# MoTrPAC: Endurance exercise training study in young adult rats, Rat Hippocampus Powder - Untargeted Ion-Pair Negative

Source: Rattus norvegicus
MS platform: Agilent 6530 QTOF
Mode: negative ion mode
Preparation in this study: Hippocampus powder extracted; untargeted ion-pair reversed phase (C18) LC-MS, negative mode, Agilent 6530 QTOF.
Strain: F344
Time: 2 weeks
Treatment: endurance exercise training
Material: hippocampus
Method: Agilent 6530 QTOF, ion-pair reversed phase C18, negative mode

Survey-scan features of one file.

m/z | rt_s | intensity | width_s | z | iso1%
591.294 | 903 | 2.3e3 | 6 | - | -
882.532 | 903 | 1.6e3 | 6 | 1 | 69
666.299 | 903 | 1.4e3 | 8 | - | -
1019.158 | 903 | 1.3e3 | 11 | - | -
1103.999 | 903 | 1.2e3 | 10 | - | -
576.377 | 903 | 1.1e3 | 6 | - | -
552.323 | 903 | 1.1e3 | 5 | - | -
312.172 | 903 | 1.0e3 | 16 | - | -
657.277 | 903 | 9.1e2 | 14 | - | -
682.283 | 904 | 3.8e3 | 6 | 1 | 26
594.132 | 904 | 2.5e3 | 13 | - | -
568.252 | 904 | 2.5e3 | 4 | - | -
337.206 | 904 | 2.3e3 | 6 | - | -
679.110 | 904 | 2.2e3 | 10 | - | -
767.261 | 904 | 1.9e3 | 6 | - | -
573.306 | 904 | 1.8e3 | 14 | - | -
421.204 | 904 | 1.6e3 | 9 | - | -
297.153 | 904 | 1.6e3 | 7 | - | -
764.089 | 904 | 1.6e3 | 10 | - | -
362.238 | 904 | 1.5e3 | 5 | - | -
1019.019 | 904 | 1.4e3 | 10 | - | -
565.276 | 904 | 1.3e3 | 4 | - | -
797.422 | 904 | 1.2e3 | 5 | - | -
934.041 | 904 | 1.1e3 | 8 | - | -
472.005 | 904 | 1.1e3 | 22 | - | -
937.215 | 904 | 1.0e3 | 5 | - | -
765.226 | 904 | 9.9e2 | 11 | - | -
342.266 | 905 | 2.3e3 | 4 | - | -
509.156 | 905 | 2.3e3 | 7 | - | -
911.765 | 905 | 2.3e3 | 16 | - | -
494.332 | 905 | 1.6e3 | 25 | - | -
495.298 | 905 | 1.3e3 | 30 | - | -
611.270 | 905 | 1.1e3 | 6 | - | -
852.239 | 905 | 1.1e3 | 7 | - | -
1188.976 | 905 | 9.0e2 | 9 | - | -
405.261 | 906 | 2.2e3 | 7 | - | -
497.314 | 906 | 1.8e3 | 15 | - | -
711.385 | 906 | 1.8e3 | 9 | - | -
491.321 | 906 | 9.9e2 | 13 | - | -
608.352 | 906 | 9.6e2 | 6 | - | -
728.645 | 906 | 9.1e2 | 33 | - | -
647.320 | 907 | 1.5e3 | 8 | - | -
727.375 | 907 | 1.4e3 | 13 | - | -
1052.652 | 908 | 3.4e3 | 5 | 1 | 71
643.303 | 908 | 3.2e3 | 6 | - | -
834.532 | 908 | 2.5e3 | 6 | 1 | 46
573.423 | 908 | 2.4e3 | 7 | 1 | 26
898.234 | 908 | 2.1e3 | 7 | - | -
628.362 | 908 | 1.4e3 | 14 | - | -
714.221 | 908 | 1.2e3 | 7 | - | -
545.309 | 908 | 1.2e3 | 5 | - | -
956.118 | 908 | 1.0e3 | 5 | - | -
814.257 | 908 | 9.9e2 | 6 | - | -
679.248 | 910 | 3.9e3 | 6 | 1 | 35
511.295 | 910 | 2.3e3 | 6 | - | -
607.263 | 910 | 2.1e3 | 9 | 1 | 44
381.234 | 910 | 1.9e3 | 7 | - | -
1004.620 | 910 | 1.7e3 | 5 | 1 | 54
919.509 | 910 | 1.7e3 | 6 | 1 | 38
849.065 | 910 | 1.5e3 | 10 | - | -
1004.485 | 910 | 1.4e3 | 6 | - | -
1089.601 | 910 | 1.3e3 | 8 | - | -
561.358 | 910 | 1.1e3 | 9 | - | -
457.399 | 910 | 1.1e3 | 9 | - | -
569.321 | 910 | 1.0e3 | 14 | - | -
1104.134 | 910 | 9.8e2 | 11 | - | -
905.495 | 910 | 9.2e2 | 21 | - | -
388.253 | 910 | 8.6e2 | 6 | - | -
764.223 | 911 | 2.3e3 | 11 | - | -
327.196 | 911 | 2.2e3 | 72 | - | -
656.831 | 911 | 2.0e3 | 16 | - | -
595.270 | 911 | 2.0e3 | 6 | 1 | 48
849.203 | 911 | 1.7e3 | 7 | - | -
1166.695 | 911 | 1.7e3 | 17 | - | -
130.945 | 911 | 1.4e3 | 19 | - | -
868.562 | 911 | 1.3e3 | 12 | - | -
574.307 | 911 | 1.1e3 | 9 | - | -
554.007 | 911 | 8.9e2 | 24 | - | -
676.269 | 911 | 8.6e2 | 5 | - | -
1081.718 | 912 | 2.5e3 | 14 | - | -
996.742 | 912 | 2.4e3 | 14 | - | -
741.809 | 912 | 2.4e3 | 12 | - | -
729.394 | 912 | 1.5e3 | 12 | - | -
708.407 | 912 | 1.5e3 | 15 | - | -
727.643 | 912 | 1.3e3 | 21 | - | -
646.365 | 912 | 1.3e3 | 11 | - | -
401.899 | 912 | 1.2e3 | 17 | - | -
486.876 | 912 | 1.0e3 | 16 | - | -
694.392 | 912 | 9.1e2 | 14 | - | -
369.220 | 912 | 9.1e2 | 7 | - | -
939.518 | 912 | 9.0e2 | 18 | - | -
726.420 | 912 | 8.7e2 | 7 | - | -
776.421 | 912 | 8.6e2 | 9 | - | -
826.787 | 913 | 3.1e3 | 15 | - | -
743.410 | 913 | 2.3e3 | 9 | 1 | 50
741.396 | 913 | 2.0e3 | 8 | 1 | 34
425.259 | 913 | 1.8e3 | 6 | - | -
432.218 | 913 | 1.5e3 | 12 | - | -
779.410 | 913 | 1.5e3 | 9 | 1 | 60
502.294 | 913 | 1.2e3 | 5 | - | -
903.181 | 913 | 1.1e3 | 5 | - | -
737.402 | 913 | 1.0e3 | 8 | - | -
738.407 | 913 | 8.5e2 | 5 | - | -
673.368 | 914 | 3.6e3 | 8 | 1 | 40
924.370 | 914 | 3.1e3 | 6 | 1 | 57
716.256 | 914 | 2.8e3 | 5 | - | -
458.349 | 914 | 2.2e3 | 7 | - | -
801.233 | 914 | 1.8e3 | 6 | - | -
733.228 | 914 | 1.5e3 | 7 | - | -
886.211 | 914 | 1.4e3 | 5 | - | -
607.337 | 914 | 1.3e3 | 6 | - | -
760.429 | 914 | 1.3e3 | 6 | - | -
971.188 | 914 | 1.1e3 | 7 | - | -
1141.142 | 914 | 1.1e3 | 4 | - | -
1189.662 | 914 | 1.1e3 | 4 | - | -
946.353 | 914 | 1.1e3 | 4 | - | -
1056.168 | 914 | 9.9e2 | 6 | - | -
632.356 | 914 | 9.0e2 | 12 | - | -
758.346 | 914 | 8.9e2 | 7 | - | -
527.337 | 915 | 3.1e3 | 5 | - | -
1008.224 | 915 | 3.0e3 | 6 | 1 | 36
1104.683 | 915 | 2.7e3 | 4 | 1 | 58
389.309 | 915 | 2.4e3 | 37 | - | -
1178.176 | 915 | 2.2e3 | 6 | - | -
670.393 | 915 | 2.2e3 | 6 | 1 | 48
1093.199 | 915 | 2.1e3 | 5 | - | -
663.369 | 915 | 2.1e3 | 5 | - | -
461.321 | 915 | 1.7e3 | 7 | - | -
461.290 | 915 | 1.6e3 | 6 | - | -
999.639 | 915 | 1.6e3 | 5 | - | -
744.367 | 915 | 1.5e3 | 7 | - | -
723.382 | 915 | 1.5e3 | 13 | - | -
549.321 | 915 | 1.3e3 | 7 | - | -
709.365 | 915 | 1.0e3 | 10 | - | -
732.621 | 915 | 9.5e2 | 12 | - | -
529.315 | 916 | 3.3e3 | 5 | - | -
684.408 | 916 | 2.8e3 | 10 | 1 | 41
543.325 | 916 | 2.5e3 | 7 | - | -
613.288 | 916 | 2.4e3 | 6 | - | -
652.384 | 916 | 1.9e3 | 7 | 1 | 41
568.328 | 916 | 1.9e3 | 9 | - | -
750.318 | 916 | 1.7e3 | 5 | - | -
707.211 | 916 | 1.6e3 | 8 | - | -
469.286 | 916 | 1.4e3 | 6 | - | -
792.188 | 916 | 1.3e3 | 4 | - | -
877.166 | 916 | 1.2e3 | 4 | - | -
734.423 | 916 | 1.0e3 | 6 | - | -
656.367 | 916 | 9.6e2 | 7 | - | -
534.283 | 917 | 2.9e3 | 6 | - | -
622.234 | 917 | 1.9e3 | 6 | - | -
1026.317 | 917 | 1.7e3 | 6 | - | -
1041.635 | 917 | 1.2e3 | 6 | 1 | 69
566.501 | 917 | 9.9e2 | 7 | - | -
1160.672 | 917 | 9.1e2 | 16 | - | -
950.388 | 918 | 2.7e3 | 6 | 1 | 41
1075.694 | 918 | 2.4e3 | 6 | - | -
1032.589 | 918 | 2.4e3 | 6 | 1 | 38
1023.644 | 918 | 2.0e3 | 6 | 1 | 80
1019.650 | 918 | 1.9e3 | 8 | 1 | 58
528.475 | 918 | 1.8e3 | 14 | 1 | 49
1126.613 | 918 | 1.3e3 | 9 | - | -
769.424 | 918 | 1.2e3 | 11 | - | -
634.351 | 918 | 1.1e3 | 6 | - | -
141.017 | 918 | 9.5e2 | 22 | - | -
1108.624 | 918 | 9.1e2 | 9 | - | -
722.534 | 919 | 3.5e3 | 5 | 1 | 61
718.354 | 919 | 3.2e3 | 9 | 1 | 43
438.295 | 919 | 3.1e3 | 6 | 1 | 23
806.305 | 919 | 2.4e3 | 9 | 1 | 32
227.202 | 919 | 2.3e3 | 6 | - | -
1131.682 | 919 | 2.1e3 | 6 | 1 | 62
806.500 | 919 | 2.0e3 | 9 | 1 | 59
803.329 | 919 | 1.7e3 | 9 | 1 | 42
970.133 | 919 | 1.4e3 | 5 | - | -
820.515 | 919 | 1.4e3 | 11 | 1 | 54
605.478 | 919 | 1.3e3 | 6 | - | -
1023.487 | 919 | 1.1e3 | 8 | - | -
972.365 | 919 | 9.3e2 | 4 | - | -
161.094 | 919 | 9.3e2 | 10 | - | -
724.379 | 919 | 9.1e2 | 5 | - | -
309.206 | 919 | 8.7e2 | 6 | - | -
724.302 | 920 | 3.6e3 | 9 | 1 | 34
1134.656 | 920 | 3.5e3 | 7 | 1 | 65
143.992 | 920 | 3.3e3 | 13 | - | -
540.335 | 920 | 2.0e3 | 8 | - | -
809.280 | 920 | 2.0e3 | 9 | 1 | 49
530.307 | 920 | 1.3e3 | 8 | - | -
891.282 | 920 | 1.2e3 | 7 | - | -
800.354 | 920 | 1.1e3 | 7 | - | -
312.177 | 920 | 1.0e3 | 9 | - | -
351.222 | 920 | 1.0e3 | 12 | - | -
713.402 | 920 | 8.7e2 | 14 | - | -
1152.163 | 921 | 3.6e3 | 12 | 1 | 34
1045.666 | 921 | 2.6e3 | 8 | 1 | 61
1052.334 | 921 | 1.6e3 | 8 | 1 | 63
461.295 | 921 | 1.3e3 | 6 | - | -
1152.625 | 921 | 1.3e3 | 12 | 1 | 64
624.315 | 921 | 9.6e2 | 8 | - | -
1068.650 | 921 | 9.6e2 | 10 | - | -
472.235 | 921 | 8.5e2 | 9 | - | -
572.317 | 922 | 2.8e3 | 10 | 1 | 32
484.364 | 922 | 1.9e3 | 6 | 1 | 35
569.341 | 922 | 1.7e3 | 8 | - | -
894.257 | 922 | 1.2e3 | 8 | - | -
827.250 | 922 | 1.1e3 | 5 | - | -
742.271 | 922 | 1.1e3 | 9 | - | -
729.284 | 922 | 1.1e3 | 10 | - | -
888.302 | 922 | 9.1e2 | 15 | - | -
487.342 | 922 | 9.0e2 | 9 | - | -
1058.603 | 923 | 2.3e3 | 6 | 1 | 60
1143.581 | 923 | 1.3e3 | 12 | 1 | 61
608.355 | 923 | 1.2e3 | 9 | - | -
546.296 | 923 | 1.0e3 | 8 | - | -
699.386 | 923 | 9.6e2 | 15 | - | -
1073.138 | 923 | 9.2e2 | 11 | - | -
381.247 | 923 | 8.5e2 | 16 | - | -
648.250 | 924 | 3.0e3 | 7 | 1 | 38
733.227 | 924 | 1.8e3 | 7 | - | -
818.204 | 924 | 1.7e3 | 8 | - | -
1076.697 | 924 | 1.6e3 | 12 | - | -
645.276 | 924 | 1.3e3 | 5 | - | -
988.159 | 924 | 1.1e3 | 9 | - | -
624.347 | 924 | 9.5e2 | 6 | - | -
594.343 | 924 | 8.7e2 | 7 | - | -
999.642 | 925 | 4.0e3 | 5 | 1 | 45
421.238 | 925 | 1.7e3 | 6 | - | -
750.319 | 925 | 1.6e3 | 10 | - | -
566.352 | 925 | 1.5e3 | 7 | - | -
748.551 | 925 | 1.4e3 | 6 | 1 | 60
696.405 | 925 | 1.3e3 | 7 | - | -
903.181 | 925 | 1.3e3 | 8 | - | -
610.312 | 925 | 1.2e3 | 15 | - | -
552.337 | 925 | 9.5e2 | 10 | - | -
1161.678 | 925 | 9.2e2 | 13 | - | -
749.397 | 925 | 8.6e2 | 11 | - | -
1189.663 | 926 | 3.8e3 | 7 | 1 | 63
630.377 | 926 | 2.4e3 | 9 | 1 | 45
1084.619 | 926 | 1.6e3 | 6 | - | -
506.324 | 926 | 1.6e3 | 6 | - | -
1101.708 | 926 | 1.6e3 | 5 | 1 | 72
667.356 | 926 | 1.3e3 | 15 | - | -
931.508 | 926 | 1.0e3 | 10 | - | -
1169.599 | 926 | 9.5e2 | 6 | - | -
633.353 | 927 | 3.7e3 | 7 | 1 | 30
747.346 | 927 | 1.8e3 | 10 | 1 | 39
729.384 | 927 | 1.7e3 | 7 | 1 | 46
774.565 | 927 | 1.3e3 | 6 | 1 | 68
435.252 | 927 | 1.1e3 | 10 | - | -
835.297 | 927 | 1.0e3 | 9 | - | -
729.426 | 927 | 1.0e3 | 10 | - | -
1049.501 | 927 | 9.1e2 | 10 | - | -
832.516 | 927 | 9.0e2 | 7 | 1 | 67
614.293 | 927 | 8.6e2 | 14 | - | -
1178.181 | 928 | 3.1e3 | 11 | 1 | 49
491.240 | 928 | 2.3e3 | 6 | - | -
497.190 | 928 | 1.8e3 | 5 | - | -
821.434 | 928 | 1.7e3 | 6 | 1 | 47
511.305 | 928 | 1.6e3 | 6 | - | -
933.557 | 928 | 1.6e3 | 5 | - | -
335.221 | 928 | 1.3e3 | 7 | - | -
603.440 | 928 | 1.2e3 | 5 | - | -
576.217 | 928 | 1.2e3 | 4 | - | -
512.307 | 928 | 9.1e2 | 6 | - | -
945.509 | 928 | 9.1e2 | 34 | - | -
677.455 | 929 | 3.8e3 | 4 | 1 | 52
494.214 | 929 | 2.8e3 | 6 | - | -
655.473 | 929 | 2.4e3 | 5 | - | -
573.245 | 929 | 1.1e3 | 5 | - | -
907.540 | 929 | 1.1e3 | 5 | - | -
684.386 | 929 | 9.2e2 | 4 | - | -
984.147 | 929 | 9.0e2 | 8 | - | -
457.401 | 929 | 8.7e2 | 6 | - | -
681.372 | 930 | 1.9e3 | 10 | 1 | 57
253.218 | 930 | 1.7e3 | 8 | - | -
678.399 | 930 | 1.2e3 | 16 | - | -
1120.669 | 930 | 9.9e2 | 4 | - | -
579.189 | 930 | 8.6e2 | 4 | - | -
769.276 | 931 | 2.6e3 | 7 | - | -
854.253 | 931 | 2.5e3 | 6 | - | -
681.323 | 931 | 2.2e3 | 5 | - | -
939.231 | 931 | 1.9e3 | 6 | 1 | 42
1024.209 | 931 | 1.8e3 | 5 | - | -
608.323 | 931 | 1.5e3 | 8 | - | -
410.160 | 931 | 1.1e3 | 9 | - | -
941.532 | 931 | 9.2e2 | 14 | - | -
526.457 | 931 | 8.9e2 | 7 | - | -
668.628 | 931 | 8.7e2 | 32 | - | -
725.324 | 932 | 1.9e3 | 7 | - | -
544.282 | 932 | 1.8e3 | 21 | - | -
707.389 | 932 | 1.3e3 | 12 | - | -
1109.182 | 932 | 1.1e3 | 6 | - | -
743.446 | 932 | 8.7e2 | 4 | - | -
521.262 | 933 | 3.2e3 | 6 | - | -
691.216 | 933 | 2.5e3 | 5 | - | -
606.238 | 933 | 2.2e3 | 7 | - | -
776.193 | 933 | 1.9e3 | 7 | - | -
471.265 | 933 | 1.3e3 | 29 | - | -
1031.127 | 933 | 1.2e3 | 9 | - | -
643.236 | 933 | 1.1e3 | 6 | - | -
483.299 | 933 | 1.1e3 | 7 | - | -
725.392 | 933 | 1.0e3 | 12 | - | -
592.363 | 933 | 1.0e3 | 9 | - | -
518.287 | 933 | 1.0e3 | 6 | - | -
926.545 | 933 | 9.2e2 | 7 | - | -
925.545 | 933 | 8.9e2 | 5 | - | -
558.261 | 934 | 3.3e3 | 5 | - | -
861.172 | 934 | 2.0e3 | 5 | - | -
557.393 | 934 | 1.8e3 | 5 | - | -
906.580 | 934 | 1.5e3 | 6 | - | -
946.147 | 934 | 1.2e3 | 8 | - | -
495.301 | 934 | 1.0e3 | 9 | - | -
762.504 | 934 | 9.8e2 | 5 | - | -
968.522 | 934 | 8.7e2 | 7 | - | -
796.435 | 935 | 3.9e3 | 5 | 1 | 39
799.411 | 935 | 3.5e3 | 6 | 1 | 50
485.144 | 935 | 3.4e3 | 7 | 1 | 27
609.277 | 935 | 3.1e3 | 6 | 1 | 38
1040.657 | 935 | 2.4e3 | 4 | 1 | 73
634.221 | 935 | 2.1e3 | 7 | - | -
716.233 | 935 | 2.1e3 | 9 | - | -
883.543 | 935 | 1.9e3 | 6 | - | -
643.143 | 935 | 1.8e3 | 5 | - | -
637.194 | 935 | 1.8e3 | 8 | 1 | 35
640.168 | 935 | 1.8e3 | 6 | - | -
1037.680 | 935 | 1.8e3 | 5 | 1 | 66
726.391 | 935 | 1.6e3 | 7 | 1 | 38
793.460 | 935 | 1.4e3 | 7 | 1 | 66
884.391 | 935 | 1.4e3 | 4 | - | -
1049.841 | 935 | 1.1e3 | 9 | 1 | 74
542.325 | 935 | 1.0e3 | 6 | - | -
886.197 | 935 | 9.8e2 | 10 | - | -
692.421 | 935 | 8.8e2 | 8 | - | -
549.243 | 936 | 3.1e3 | 7 | 1 | 30
555.192 | 936 | 2.9e3 | 7 | 1 | 38
631.256 | 936 | 2.8e3 | 5 | - | -
558.167 | 936 | 2.4e3 | 7 | 1 | 55
801.214 | 936 | 1.6e3 | 7 | - | -
541.328 | 936 | 1.4e3 | 7 | - | -
538.352 | 936 | 1.4e3 | 10 | - | -
782.572 | 936 | 1.3e3 | 6 | - | -
881.418 | 936 | 1.3e3 | 6 | - | -
971.167 | 936 | 9.3e2 | 6 | - | -
470.259 | 937 | 3.8e3 | 10 | 1 | 29
390.267 | 937 | 2.2e3 | 6 | 1 | 30
971.865 | 937 | 1.3e3 | 10 | 1 | 95
609.350 | 937 | 1.0e3 | 10 | - | -
882.624 | 937 | 9.6e2 | 12 | 1 | 84
914.505 | 937 | 8.6e2 | 14 | - | -
511.304 | 938 | 2.9e3 | 7 | 1 | 40
874.506 | 938 | 1.7e3 | 5 | - | -
112.986 | 938 | 1.0e3 | 5 | - | -
812.588 | 938 | 1.0e3 | 10 | - | -
704.408 | 938 | 1.0e3 | 18 | - | -
698.395 | 938 | 1.0e3 | 9 | - | -
965.532 | 938 | 9.9e2 | 40 | - | -
586.352 | 938 | 9.5e2 | 13 | - | -
576.377 | 938 | 9.0e2 | 25 | - | -
882.613 | 938 | 8.5e2 | 33 | - | -
601.418 | 939 | 3.8e3 | 5 | 1 | 36
1032.565 | 939 | 3.3e3 | 5 | 1 | 60
1117.540 | 939 | 3.1e3 | 5 | 1 | 42
629.281 | 939 | 2.3e3 | 8 | - | -
873.502 | 939 | 1.8e3 | 8 | - | -
297.153 | 939 | 1.5e3 | 20 | - | -
714.256 | 939 | 1.3e3 | 9 | - | -
921.512 | 939 | 1.1e3 | 20 | 1 | 70
983.646 | 939 | 1.0e3 | 9 | - | -
826.486 | 939 | 8.9e2 | 33 | - | -
605.455 | 940 | 3.6e3 | 4 | 1 | 46
947.583 | 940 | 2.7e3 | 6 | - | -
568.356 | 940 | 2.3e3 | 12 | - | -
626.306 | 940 | 2.2e3 | 7 | - | -
364.211 | 940 | 1.9e3 | 6 | - | -
280.237 | 940 | 1.7e3 | 4 | - | -
130.945 | 940 | 1.3e3 | 10 | - | -
650.368 | 940 | 1.2e3 | 14 | - | -
939.522 | 940 | 1.1e3 | 14 | 1 | 47
402.298 | 940 | 9.1e2 | 46 | - | -
676.387 | 940 | 8.7e2 | 17 | - | -
389.305 | 941 | 3.6e3 | 10 | - | -
361.236 | 941 | 2.0e3 | 6 | - | -
567.343 | 942 | 4.0e3 | 8 | - | -
711.283 | 942 | 1.5e3 | 10 | - | -
824.604 | 942 | 1.1e3 | 34 | - | -
438.301 | 942 | 1.1e3 | 10 | - | -
564.365 | 943 | 1.8e3 | 12 | 1 | 52
923.526 | 943 | 1.3e3 | 21 | - | -
998.163 | 943 | 9.6e2 | 4 | - | -
912.488 | 943 | 9.1e2 | 36 | - | -
635.343 | 944 | 1.0e3 | 9 | - | -
480.309 | 945 | 3.0e3 | 8 | - | -
650.263 | 945 | 9.2e2 | 4 | - | -
312.173 | 945 | 9.1e2 | 36 | - | -
805.440 | 946 | 3.0e3 | 6 | 1 | 58
540.367 | 946 | 2.1e3 | 10 | 1 | 41
628.319 | 946 | 1.2e3 | 10 | - | -
952.404 | 947 | 2.0e3 | 7 | 1 | 51
924.528 | 947 | 8.6e2 | 20 | - | -
925.262 | 948 | 2.0e3 | 10 | - | -
906.522 | 948 | 1.0e3 | 26 | - | -
